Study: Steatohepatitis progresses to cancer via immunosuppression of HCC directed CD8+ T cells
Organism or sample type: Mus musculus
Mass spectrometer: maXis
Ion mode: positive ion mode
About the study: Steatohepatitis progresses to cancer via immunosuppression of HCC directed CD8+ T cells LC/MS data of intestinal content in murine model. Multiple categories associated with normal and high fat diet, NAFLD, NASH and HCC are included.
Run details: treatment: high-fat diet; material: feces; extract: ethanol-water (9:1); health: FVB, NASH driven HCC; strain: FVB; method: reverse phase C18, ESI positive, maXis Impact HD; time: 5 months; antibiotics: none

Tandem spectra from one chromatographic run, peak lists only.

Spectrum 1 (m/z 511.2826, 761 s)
109.101 (8)
133.088 (6)
142.937 (100)
229.234 (6)
243.067 (6)
331.254 (6)
508.543 (10)
509.405 (22)
509.545 (17)
511.284 (24)

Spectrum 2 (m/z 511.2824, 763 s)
142.938 (100)
263.232 (9)
338.268 (9)
395.087 (8)
494.501 (7)
501.273 (9)
509.393 (20)
509.440 (22)
509.542 (8)
511.282 (33)

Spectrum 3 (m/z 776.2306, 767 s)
223.064 (41)
285.007 (38)
299.062 (35)
355.068 (89)
371.099 (100)
372.099 (24)
445.118 (60)
504.099 (27)
773.575 (23)
774.583 (25)

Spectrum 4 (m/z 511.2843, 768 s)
142.937 (100)
189.142 (8)
239.245 (6)
508.477 (7)
508.547 (8)
509.350 (6)
509.398 (10)
509.451 (8)
509.508 (6)
511.281 (49)

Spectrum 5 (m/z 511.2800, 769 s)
142.935 (100)
149.132 (7)
160.950 (16)
310.836 (8)
375.272 (7)
508.573 (11)
508.810 (7)
509.393 (10)
509.549 (15)
511.284 (52)

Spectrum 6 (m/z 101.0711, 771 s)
90.001 (4)
101.071 (100)

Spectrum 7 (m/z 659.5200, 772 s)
101.072 (4)
119.090 (3)
279.226 (2)
447.373 (9)
487.411 (3)
517.398 (4)
521.508 (3)
656.492 (7)
657.505 (45)
659.520 (100)

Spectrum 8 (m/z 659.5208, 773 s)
209.154 (3)
235.123 (5)
447.383 (9)
519.408 (3)
567.478 (3)
656.464 (2)
656.498 (3)
656.522 (3)
657.507 (39)
659.516 (100)

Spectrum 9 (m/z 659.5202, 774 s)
95.088 (2)
117.092 (2)
235.127 (3)
331.259 (3)
447.375 (3)
567.503 (3)
656.520 (8)
657.422 (3)
657.502 (33)
659.521 (100)

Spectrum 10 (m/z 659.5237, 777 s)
173.136 (3)
189.005 (4)
235.128 (4)
301.217 (3)
447.384 (8)
655.519 (2)
656.501 (9)
657.379 (4)
657.503 (31)
659.519 (100)

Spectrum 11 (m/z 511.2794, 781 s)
95.086 (19)
142.938 (100)
160.948 (19)
264.267 (23)
492.473 (19)
493.476 (8)
508.575 (14)
509.485 (9)
509.534 (9)
511.284 (37)

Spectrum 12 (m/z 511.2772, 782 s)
142.938 (100)
144.942 (9)
160.948 (5)
253.219 (5)
259.105 (4)
264.264 (4)
492.469 (4)
493.479 (7)
508.536 (9)
511.273 (20)

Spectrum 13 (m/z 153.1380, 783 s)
127.067 (7)
153.137 (100)

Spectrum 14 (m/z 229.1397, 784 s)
129.975 (4)
130.942 (5)
148.088 (8)
163.964 (5)
165.963 (9)
184.889 (14)
206.982 (6)
229.139 (100)

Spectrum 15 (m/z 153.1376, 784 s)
152.080 (16)
152.118 (8)
153.062 (6)
153.106 (15)
153.138 (100)

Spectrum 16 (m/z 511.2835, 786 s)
142.861 (15)
142.936 (100)
144.934 (29)
160.947 (23)
417.991 (12)
419.384 (15)
492.478 (26)
508.551 (15)
509.308 (20)
511.284 (37)

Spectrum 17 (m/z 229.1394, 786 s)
111.140 (6)
142.988 (4)
145.953 (4)
149.069 (4)
184.111 (4)
186.978 (14)
199.820 (7)
202.133 (4)
211.130 (6)
229.137 (100)

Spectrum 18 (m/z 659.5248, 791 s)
195.104 (3)
280.211 (3)
286.218 (3)
315.731 (2)
520.614 (3)
656.425 (4)
656.496 (10)
656.530 (14)
657.504 (32)
659.526 (100)

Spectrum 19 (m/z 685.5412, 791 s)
120.085 (4)
263.168 (6)
443.344 (5)
667.547 (5)
682.440 (11)
682.471 (10)
682.529 (8)
683.450 (9)
683.524 (100)
685.538 (76)

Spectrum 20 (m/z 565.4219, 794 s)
173.094 (16)
258.156 (35)
264.268 (90)
265.269 (33)
282.278 (19)
330.250 (50)
527.486 (14)
544.514 (64)
545.498 (31)
565.423 (100)

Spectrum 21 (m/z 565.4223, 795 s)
173.093 (15)
258.156 (42)
264.269 (89)
265.268 (21)
282.277 (18)
330.251 (27)
405.372 (13)
544.508 (39)
545.513 (35)
565.427 (100)

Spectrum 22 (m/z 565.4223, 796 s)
173.093 (10)
258.157 (19)
264.270 (15)
265.255 (5)
330.252 (18)
331.257 (6)
405.370 (10)
544.511 (15)
545.512 (7)
565.422 (100)

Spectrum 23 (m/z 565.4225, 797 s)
173.093 (19)
258.158 (28)
264.265 (9)
282.278 (8)
330.251 (24)
331.251 (9)
405.369 (7)
544.514 (9)
545.508 (5)
565.423 (100)

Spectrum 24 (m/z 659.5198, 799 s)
309.274 (7)
349.237 (8)
358.248 (9)
458.376 (8)
520.399 (7)
532.254 (10)
569.491 (9)
656.512 (25)
657.512 (75)
659.521 (100)

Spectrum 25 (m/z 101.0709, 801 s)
83.065 (5)
101.071 (100)

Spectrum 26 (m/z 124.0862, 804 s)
123.053 (3)
123.091 (10)
124.038 (14)
124.087 (100)

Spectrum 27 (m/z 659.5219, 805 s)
139.113 (6)
523.451 (5)
569.483 (10)
593.530 (6)
598.436 (6)
655.532 (6)
656.524 (16)
657.409 (6)
657.507 (45)
659.518 (100)

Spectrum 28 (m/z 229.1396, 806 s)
142.101 (4)
142.980 (5)
147.958 (6)
159.059 (5)
160.998 (6)
163.963 (5)
184.888 (8)
189.112 (4)
190.130 (4)
229.142 (100)

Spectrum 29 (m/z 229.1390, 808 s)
119.961 (8)
145.955 (10)
146.957 (10)
149.089 (5)
182.969 (4)
184.882 (8)
186.981 (9)
189.112 (5)
190.107 (5)
229.139 (100)

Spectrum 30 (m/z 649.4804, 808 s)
142.938 (7)
269.107 (9)
346.245 (10)
347.245 (9)
468.355 (14)
503.438 (8)
646.511 (11)
647.437 (28)
647.531 (19)
649.481 (100)

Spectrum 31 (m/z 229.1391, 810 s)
119.973 (10)
142.991 (6)
149.066 (9)
173.124 (12)
174.100 (12)
181.977 (5)
184.893 (18)
186.975 (11)
189.107 (13)
229.138 (100)

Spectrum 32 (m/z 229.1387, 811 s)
82.065 (10)
119.972 (8)
149.073 (15)
163.955 (10)
181.969 (19)
229.140 (100)

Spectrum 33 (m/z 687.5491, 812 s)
263.154 (6)
324.200 (3)
609.478 (4)
669.573 (4)
682.526 (4)
683.520 (9)
684.522 (30)
685.453 (12)
685.536 (69)
687.547 (100)

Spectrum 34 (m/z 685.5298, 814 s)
149.087 (4)
263.156 (10)
291.200 (5)
585.432 (6)
587.448 (4)
593.514 (4)
625.529 (5)
683.457 (8)
683.520 (100)
685.536 (69)

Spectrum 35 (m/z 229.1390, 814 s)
149.066 (10)
160.110 (7)
162.998 (6)
184.886 (6)
187.126 (6)
202.072 (8)
205.115 (4)
229.139 (100)

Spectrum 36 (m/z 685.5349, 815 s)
102.076 (5)
142.097 (6)
240.160 (5)
609.492 (7)
618.510 (6)
631.229 (5)
682.634 (7)
683.523 (80)
683.968 (6)
685.535 (100)

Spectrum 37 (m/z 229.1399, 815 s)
91.028 (4)
129.961 (8)
146.948 (5)
149.077 (6)
163.963 (11)
165.950 (6)
181.971 (5)
184.890 (5)
186.979 (6)
229.140 (100)

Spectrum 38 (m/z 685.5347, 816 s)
215.171 (5)
231.212 (8)
324.192 (7)
597.469 (5)
609.485 (7)
682.554 (6)
682.632 (7)
683.409 (7)
683.517 (96)
685.537 (100)

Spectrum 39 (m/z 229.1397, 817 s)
123.119 (5)
142.987 (6)
169.076 (9)
175.086 (4)
184.890 (6)
186.029 (7)
190.088 (6)
204.976 (6)
229.143 (100)

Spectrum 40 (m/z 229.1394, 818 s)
87.976 (5)
119.976 (6)
142.990 (5)
145.954 (10)
163.950 (5)
165.954 (6)
184.885 (8)
186.979 (8)
215.811 (8)
229.140 (100)

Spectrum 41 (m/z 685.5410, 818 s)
101.067 (3)
147.119 (2)
209.075 (2)
221.193 (2)
445.377 (3)
631.459 (6)
682.499 (3)
683.398 (2)
683.518 (51)
685.535 (100)

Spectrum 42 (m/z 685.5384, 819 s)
263.162 (2)
377.270 (2)
445.365 (3)
631.460 (2)
682.463 (2)
682.491 (2)
682.549 (3)
683.438 (2)
683.521 (33)
685.538 (100)

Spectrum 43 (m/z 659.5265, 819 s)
164.918 (4)
165.089 (4)
211.180 (5)
589.462 (13)
605.154 (4)
645.513 (4)
655.517 (7)
656.531 (25)
657.540 (22)
659.523 (100)

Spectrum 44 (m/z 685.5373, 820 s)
101.071 (3)
263.156 (2)
307.953 (1)
550.474 (1)
609.475 (1)
631.458 (2)
682.473 (1)
682.529 (4)
683.523 (26)
685.538 (100)

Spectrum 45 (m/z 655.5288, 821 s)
190.129 (3)
346.245 (6)
348.256 (3)
587.444 (7)
589.458 (4)
652.510 (5)
652.620 (4)
653.433 (3)
653.515 (48)
655.528 (100)

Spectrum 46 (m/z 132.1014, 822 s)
74.937 (9)
86.098 (100)
87.101 (6)
97.009 (6)
132.103 (50)

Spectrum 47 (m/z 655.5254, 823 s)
180.109 (2)
234.157 (3)
247.165 (3)
346.249 (4)
347.202 (2)
589.445 (2)
652.503 (6)
653.448 (7)
653.509 (63)
655.529 (100)

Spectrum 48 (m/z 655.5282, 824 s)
194.129 (2)
263.157 (2)
346.249 (2)
348.264 (4)
589.454 (3)
652.203 (2)
652.253 (2)
652.503 (5)
653.512 (41)
655.529 (100)

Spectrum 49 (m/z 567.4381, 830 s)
173.094 (14)
257.153 (23)
258.156 (25)
264.265 (40)
265.273 (14)
282.278 (29)
546.523 (23)
564.454 (13)
565.428 (34)
567.442 (100)

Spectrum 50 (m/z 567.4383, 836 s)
173.093 (22)
258.154 (10)
259.165 (9)
264.267 (32)
282.275 (7)
283.286 (7)
546.524 (15)
547.497 (6)
564.446 (13)
567.439 (100)

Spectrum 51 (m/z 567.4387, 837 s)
173.094 (28)
258.162 (38)
264.266 (32)
265.262 (15)
333.278 (17)
425.392 (23)
546.537 (19)
547.529 (22)
565.438 (24)
567.439 (100)

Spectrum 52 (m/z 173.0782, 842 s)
130.067 (14)
131.047 (5)
157.075 (10)
173.077 (100)

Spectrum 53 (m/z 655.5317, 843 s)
203.131 (2)
259.201 (4)
275.161 (4)
346.243 (3)
348.261 (3)
589.448 (6)
590.455 (5)
652.523 (4)
653.514 (57)
655.529 (100)

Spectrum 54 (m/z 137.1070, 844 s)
109.078 (14)
137.104 (100)

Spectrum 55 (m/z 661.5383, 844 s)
90.978 (5)
263.161 (5)
572.508 (5)
590.450 (5)
591.458 (6)
657.545 (5)
658.538 (22)
659.442 (7)
659.523 (24)
661.537 (100)

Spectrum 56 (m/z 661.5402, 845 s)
223.134 (5)
263.156 (4)
421.360 (5)
561.449 (4)
590.457 (9)
591.465 (4)
641.528 (5)
658.544 (25)
659.518 (34)
661.539 (100)

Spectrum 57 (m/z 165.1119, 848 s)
83.062 (13)
83.867 (7)
119.964 (21)
121.971 (21)
124.085 (58)
125.074 (34)
129.967 (12)
157.929 (15)
165.110 (100)

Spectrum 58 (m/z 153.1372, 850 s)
113.092 (4)
153.138 (100)

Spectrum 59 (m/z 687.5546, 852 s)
101.070 (5)
244.160 (3)
263.166 (4)
447.375 (3)
684.211 (3)
684.494 (4)
684.540 (3)
685.423 (4)
685.535 (27)
687.553 (100)

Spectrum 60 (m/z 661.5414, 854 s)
351.893 (5)
495.304 (4)
501.314 (4)
544.483 (4)
563.376 (3)
591.473 (9)
658.543 (29)
659.506 (14)
659.533 (15)
661.537 (100)
